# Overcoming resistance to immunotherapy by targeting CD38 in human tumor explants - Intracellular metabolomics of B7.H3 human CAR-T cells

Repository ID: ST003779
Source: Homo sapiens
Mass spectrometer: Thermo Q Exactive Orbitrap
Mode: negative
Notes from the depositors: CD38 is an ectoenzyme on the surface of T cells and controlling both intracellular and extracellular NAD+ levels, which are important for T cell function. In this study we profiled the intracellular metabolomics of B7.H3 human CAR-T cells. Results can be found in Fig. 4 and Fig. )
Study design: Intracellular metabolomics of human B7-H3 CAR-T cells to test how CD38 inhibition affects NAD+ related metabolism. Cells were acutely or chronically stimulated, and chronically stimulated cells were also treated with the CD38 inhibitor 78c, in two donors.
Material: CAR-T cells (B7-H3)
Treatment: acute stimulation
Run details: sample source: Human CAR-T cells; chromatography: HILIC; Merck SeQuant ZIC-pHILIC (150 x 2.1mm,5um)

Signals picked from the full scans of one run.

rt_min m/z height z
8.42 331.088 3.4e5 -
8.42 353.070 3.3e5 -
8.42 418.995 2.8e5 -
8.42 162.968 2.4e5 -
8.42 275.021 1.9e5 -
8.44 103.000 2.1e5 -
8.46 293.048 1.3e6 -
8.46 95.980 1.1e6 -
8.46 136.891 8.3e5 -
8.46 343.033 6.3e5 -
8.46 535.052 4.7e5 -
8.46 356.110 3.0e5 -
8.46 338.050 2.9e5 -
8.46 80.917 2.5e5 -
8.46 78.919 2.2e5 -
8.46 153.030 2.0e5 -
8.48 313.022 1.3e6 -
8.48 71.014 5.6e5 -
8.50 199.804 1.1e6 -
8.50 132.867 1.0e6 -
8.50 117.019 1.0e6 -
8.50 334.991 6.0e5 -
8.50 304.048 4.9e5 -
8.50 325.094 3.6e5 -
8.52 160.842 1.5e6 -
8.52 163.032 1.2e6 -
8.52 238.007 1.2e6 -
8.52 220.983 1.1e6 -
8.52 222.980 6.1e5 -
8.52 222.999 5.8e5 -
8.52 322.046 4.3e5 -
8.52 249.042 3.8e5 -
8.52 217.048 3.5e5 -
8.52 301.077 2.8e5 -
8.52 74.962 2.2e5 -
8.54 163.018 1.0e6 -
8.54 254.078 8.9e5 -
8.54 161.026 7.9e5 -
8.54 290.056 6.1e5 -
8.54 298.020 3.8e5 -
8.54 76.763 3.3e5 -
8.54 332.042 2.7e5 -
8.56 185.009 1.4e6 -
8.56 386.089 1.3e6 -
8.56 277.037 1.2e6 -
8.56 345.026 1.1e6 -
8.56 391.068 8.0e5 -
8.56 353.053 7.3e5 -
8.56 383.026 7.2e5 -
8.56 247.026 6.3e5 -
8.56 331.066 4.3e5 -
8.56 233.047 3.2e5 -
8.58 281.050 1.3e6 -
8.58 189.040 1.3e6 -
8.58 414.084 8.4e5 -
8.58 213.051 7.6e5 -
8.58 363.073 5.5e5 -
8.58 105.008 4.7e5 -
8.58 316.035 4.7e5 -
8.58 382.030 4.4e5 -
8.58 346.991 4.1e5 -
8.58 410.025 3.2e5 -
8.58 325.058 3.2e5 -
8.59 316.980 1.3e6 -
8.59 305.032 1.2e6 -
8.59 362.986 1.2e6 -
8.59 323.042 1.2e6 -
8.59 411.021 8.9e5 -
8.59 343.051 7.5e5 -
8.59 215.067 6.8e5 -
8.59 333.026 6.5e5 -
8.59 268.017 5.4e5 -
8.59 318.063 5.1e5 -
8.59 364.069 4.7e5 -
8.59 307.095 4.3e5 -
8.59 319.047 4.3e5 -
8.59 184.985 4.1e5 -
8.59 323.025 3.7e5 -
8.59 189.003 3.5e5 -
8.59 124.988 3.4e5 -
8.61 200.020 1.2e6 -
8.61 266.001 1.2e6 -
8.61 156.030 1.0e6 -
8.61 353.089 4.7e5 -
8.61 262.056 4.3e5 -
8.61 216.051 4.3e5 -
8.61 158.993 4.2e5 -
8.61 209.030 3.9e5 -
8.61 288.040 3.6e5 -
8.61 231.050 2.6e5 -
8.63 145.033 1.5e6 -
8.63 361.057 9.8e5 -
8.63 247.010 8.5e5 -
8.63 348.057 7.1e5 -
8.63 227.999 6.1e5 -
8.63 317.062 5.7e5 -
8.63 138.019 5.5e5 -
8.63 225.028 4.8e5 -
8.63 203.038 4.7e5 -
8.63 183.040 4.7e5 -
8.63 248.077 4.4e5 -
8.63 230.066 4.3e5 -
8.63 228.098 4.3e5 -
8.63 145.045 3.8e5 -
8.63 185.056 3.4e5 -
8.63 144.002 3.0e5 -
8.63 241.035 2.6e5 -
8.65 198.982 1.1e6 -
8.65 350.077 1.0e6 -
8.65 279.071 8.9e5 -
8.65 148.021 8.4e5 -
8.65 126.019 4.7e5 -
8.65 98.024 4.2e5 -
8.65 249.007 2.9e5 -
8.67 326.965 8.5e5 -
8.67 268.800 8.5e5 -
8.67 246.056 8.4e5 -
8.67 100.040 7.9e5 -
8.67 276.931 6.9e5 -
8.67 293.012 6.9e5 -
8.67 112.988 6.7e5 -
8.67 83.014 5.0e5 -
8.67 371.987 5.0e5 -
8.67 270.797 5.0e5 -
8.67 150.886 4.6e5 -
8.67 83.025 3.9e5 -
8.67 216.031 3.6e5 -
8.67 249.991 3.4e5 -
8.67 332.066 3.3e5 -
8.67 91.740 2.7e5 -
8.69 217.082 1.5e6 -
8.69 326.064 9.6e5 -
8.69 362.041 8.7e5 -
8.69 178.975 7.7e5 -
8.69 247.994 7.6e5 -
8.69 214.012 5.7e5 -
8.69 264.982 5.3e5 -
8.69 172.025 5.3e5 -
8.69 127.999 3.3e5 -
8.71 226.012 1.5e6 -
8.71 337.040 1.2e6 -
8.71 290.087 1.1e6 -
8.71 378.085 8.5e5 -
8.71 379.032 7.4e5 -
8.71 356.038 5.6e5 -
8.71 389.052 5.2e5 -
8.71 164.056 4.4e5 -
8.71 227.067 3.9e5 -
8.71 116.035 3.7e5 -
8.71 200.104 3.7e5 -
8.71 248.987 3.0e5 -
8.71 257.924 2.9e5 -
8.71 211.072 2.7e5 -
8.73 390.048 1.1e6 -
8.73 273.072 9.9e5 -
8.73 283.958 5.3e5 -
8.73 112.999 4.8e5 -
8.75 313.908 4.6e5 -
8.75 236.927 2.7e5 -
8.77 72.943 1.0e6 -
8.77 70.946 9.3e5 -
8.77 96.922 8.6e5 -
8.77 128.892 7.2e5 -
8.77 254.938 6.3e5 -
8.77 390.036 5.1e5 -
8.77 287.911 4.3e5 -
8.77 152.883 4.3e5 -
8.77 110.899 4.1e5 -
8.77 140.976 4.1e5 -
8.77 74.940 3.1e5 -
8.77 102.019 2.7e5 -
8.77 371.974 2.4e5 -
8.79 288.908 1.5e6 -
8.79 251.003 1.1e6 -
8.79 383.046 8.2e5 -
8.79 130.889 6.5e5 -
8.79 268.900 5.3e5 -
8.79 248.054 3.0e5 -
8.79 98.974 2.3e5 -
8.81 361.006 1.5e6 -
8.81 209.934 1.2e6 -
8.81 134.046 1.1e6 -
8.81 197.957 1.1e6 -
8.81 258.920 9.4e5 -
8.81 390.981 5.7e5 -
8.81 234.930 5.3e5 -
8.81 159.845 4.8e5 -
8.81 161.842 4.7e5 -
8.81 199.954 4.5e5 -
8.81 360.010 4.3e5 -
8.81 251.944 4.2e5 -
8.81 364.889 4.0e5 -
8.81 329.922 3.6e5 -
8.81 275.053 3.5e5 -
8.81 250.007 2.5e5 -
8.81 200.951 2.5e5 -
8.81 344.098 2.3e5 -
8.82 201.017 1.4e6 -
8.82 291.083 1.3e6 -
8.82 312.907 1.3e6 -
8.82 294.993 1.2e6 -
8.82 201.046 1.1e6 -
8.82 318.010 9.8e5 -
8.82 162.842 9.8e5 -
8.82 372.970 7.8e5 -
8.82 164.839 7.4e5 -
8.82 282.033 7.2e5 -
8.82 244.022 6.5e5 -
8.82 271.070 6.5e5 -
8.82 247.045 6.0e5 -
8.82 234.061 5.9e5 -
8.82 241.029 5.8e5 -
8.82 162.040 5.4e5 -
8.82 314.905 5.2e5 -
8.82 267.045 4.9e5 -
8.82 329.152 4.7e5 -
8.82 205.052 4.4e5 -
8.82 183.006 4.2e5 -
8.82 108.902 4.2e5 -
8.82 103.999 4.0e5 -
8.82 166.835 4.0e5 -
8.82 162.076 3.8e5 -
8.82 124.988 3.5e5 -
8.82 290.099 3.3e5 -
8.82 212.928 3.2e5 -
8.82 293.996 3.1e5 -
8.82 302.051 2.9e5 -
8.82 140.035 2.9e5 -
8.82 232.993 2.5e5 -
8.82 243.050 2.5e5 -
8.82 255.014 2.3e5 -
8.82 128.007 1.9e5 -
8.82 327.036 1.8e5 -
8.82 132.954 1.6e5 -
8.82 362.986 1.6e5 -
8.84 378.072 1.5e6 -
8.84 331.047 1.2e6 -
8.84 208.985 1.2e6 -
8.84 275.040 1.1e6 -
8.84 237.061 1.0e6 -
8.84 84.009 9.7e5 -
8.84 141.030 9.2e5 -
8.84 275.088 9.0e5 -
8.84 350.031 8.5e5 -
8.84 162.070 8.4e5 -
8.84 201.040 8.3e5 -
8.84 82.954 7.7e5 -
8.84 159.029 7.7e5 -
8.84 246.062 7.6e5 -
8.84 363.084 7.2e5 -
8.84 171.029 7.1e5 -
8.84 206.030 6.8e5 -
8.84 144.030 6.2e5 -
8.84 130.062 6.0e5 -
8.84 237.124 5.9e5 -
8.84 276.072 5.7e5 -
8.84 228.009 5.3e5 -
8.84 409.986 5.1e5 -
8.84 220.046 4.8e5 -
8.84 366.108 4.5e5 -
8.84 203.014 4.4e5 -
8.84 141.019 4.4e5 -
8.84 352.027 4.2e5 -
8.84 407.989 4.2e5 -
8.84 198.040 4.1e5 -
8.84 130.957 3.8e5 -
8.84 313.032 3.6e5 -
8.84 187.072 3.4e5 -
8.84 152.083 3.2e5 -
8.84 475.056 3.1e5 -
8.84 273.037 2.9e5 -
8.84 330.059 2.8e5 -
8.84 274.056 2.7e5 -
8.84 258.061 2.6e5 -
8.84 146.045 2.6e5 -
8.84 211.025 2.6e5 -
8.84 168.836 2.5e5 -
8.84 287.040 2.5e5 -
8.84 116.983 2.4e5 -
8.84 243.026 2.4e5 -
8.84 330.051 2.3e5 -
8.84 273.061 2.3e5 -
8.84 185.009 2.2e5 -
8.84 153.019 2.1e5 -
8.84 359.061 2.1e5 -
8.84 229.082 1.7e5 -
8.86 323.078 1.3e6 -
8.86 139.051 1.1e6 -
8.86 351.121 1.1e6 -
8.86 350.077 9.9e5 -
8.86 243.061 8.0e5 -
8.86 335.090 7.8e5 -
8.86 351.037 7.4e5 -
8.86 367.068 7.3e5 -
8.86 114.019 6.4e5 -
8.86 142.014 5.8e5 -
8.86 245.030 5.6e5 -
8.86 362.089 5.2e5 -
8.86 210.982 4.9e5 -
8.86 233.030 4.8e5 -
8.86 158.045 3.6e5 -
8.86 168.030 3.4e5 -
8.86 349.058 3.4e5 -
8.86 228.051 3.4e5 -
8.86 170.833 3.3e5 -
8.86 173.045 3.2e5 -
8.86 214.035 3.1e5 -
8.86 74.962 3.0e5 -
8.86 377.072 3.0e5 -
8.86 175.013 2.9e5 -
8.86 212.056 2.6e5 -
8.86 419.111 2.5e5 -
8.86 155.035 2.4e5 -
8.86 271.057 2.4e5 -
8.86 130.998 2.3e5 -
8.86 609.130 2.1e5 -
8.86 347.061 1.9e5 -
8.86 244.046 1.7e5 -
8.88 231.050 1.2e6 -
8.88 170.993 1.0e6 -
8.88 277.056 7.7e5 -
8.88 154.014 6.8e5 -
8.88 549.174 4.9e5 -
8.88 229.035 3.3e5 -
8.88 199.024 3.1e5 -
8.88 137.035 3.0e5 -
8.88 307.095 2.9e5 -
8.88 333.027 2.9e5 -
8.88 145.050 2.4e5 -
8.88 423.089 2.4e5 -
8.90 162.839 1.2e6 -
8.90 160.842 1.2e6 -
8.90 336.109 9.0e5 -
8.90 179.019 7.6e5 -
8.90 184.985 5.9e5 -
8.90 309.046 5.5e5 -
8.90 196.025 5.5e5 -
8.90 396.045 5.4e5 -
8.90 164.836 4.5e5 -
8.90 72.993 4.1e5 -
8.90 136.891 3.1e5 -
8.90 355.051 3.0e5 -
8.90 371.046 3.0e5 -
8.90 84.951 2.3e5 -
8.90 186.982 2.3e5 -
8.90 169.014 2.1e5 -
8.90 347.077 2.0e5 -
8.90 375.056 1.8e5 -
8.92 134.894 1.0e6 -
8.92 199.804 1.0e6 -
8.92 319.047 7.0e5 -
8.92 348.074 6.9e5 -
8.92 134.865 6.8e5 -
8.92 152.996 6.2e5 -
8.92 393.084 4.9e5 -
8.92 136.863 4.0e5 -
8.92 228.964 3.3e5 -
8.92 288.119 3.3e5 -
8.92 405.095 2.9e5 -
8.92 201.801 2.8e5 -
8.92 115.040 2.7e5 -
8.92 347.042 2.7e5 -
8.92 128.983 2.5e5 -
8.92 78.959 2.3e5 -
8.92 391.068 2.2e5 -
8.92 149.994 2.1e5 -
8.92 375.085 1.7e5 -
8.94 222.998 1.3e6 -
8.94 308.066 1.0e6 -
8.94 132.868 1.0e6 -
8.94 226.048 9.0e5 -
8.94 357.067 7.4e5 -
8.94 397.109 6.6e5 -
8.94 224.995 5.5e5 -
8.94 181.027 3.6e5 -
8.94 380.064 2.4e5 -
8.96 329.072 5.0e5 -
8.96 192.988 4.8e5 -
8.96 468.116 4.1e5 -
8.96 301.067 3.3e5 -
8.96 100.004 2.4e5 -
8.96 428.108 1.7e5 -
8.98 345.067 8.6e5 -
8.98 195.051 4.7e5 -
8.98 327.056 4.1e5 -
8.98 257.077 3.8e5 -
8.98 163.113 3.6e5 -
8.98 157.123 3.2e5 -
8.98 434.187 2.5e5 -
8.98 610.173 2.4e5 -
8.98 271.018 2.4e5 -
8.98 248.973 1.7e5 -
9.00 84.770 5.3e5 -
9.00 369.044 3.9e5 -
9.00 263.021 2.4e5 -
9.00 184.961 1.7e5 -
9.02 75.008 1.2e6 -
9.02 190.040 4.4e5 -
9.02 361.055 3.7e5 -
9.02 202.996 3.6e5 -
